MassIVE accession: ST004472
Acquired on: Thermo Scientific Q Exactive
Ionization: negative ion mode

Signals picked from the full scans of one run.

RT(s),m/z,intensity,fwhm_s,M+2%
166,389.539,2.7e6,6,3
166,667.531,1.8e6,4,7
166,392.265,1.4e6,7,-
166,409.195,1.0e6,8,-
166,659.546,7.8e5,6,7
166,666.536,5.0e5,4,-
166,329.269,1.5e6,8,-
167,389.044,3.3e6,5,2
167,238.941,1.5e6,6,-
167,91.022,7.0e5,2,-
168,376.278,6.6e5,8,-
168,227.201,9.2e5,8,-
169,361.259,9.3e6,6,2
169,389.534,3.5e6,7,-
169,431.301,1.4e6,6,-
169,449.173,7.6e5,7,39
169,315.058,5.7e5,6,-
169,279.124,4.7e5,6,-
170,473.217,9.2e6,7,4
170,143.107,1.4e6,6,-
170,413.197,1.2e6,8,-
170,101.024,1.0e6,6,-
171,202.051,8.7e5,6,-
171,174.056,5.6e5,2,-
172,169.098,7.9e5,5,-
172,433.316,6.4e5,6,-
172,142.087,6.6e5,5,-
173,174.056,9.3e5,5,-
173,218.046,4.7e5,5,-
173,190.051,9.0e5,5,-
174,135.045,8.6e5,11,-
174,166.040,8.2e5,5,-
175,165.041,7.6e6,5,7
175,225.062,4.5e6,5,7
175,149.009,9.0e5,6,7
175,226.061,4.7e5,5,-
179,121.029,4.0e6,14,-
180,463.327,5.5e5,6,4
180,146.024,5.8e5,6,-
185,101.061,7.2e5,7,-
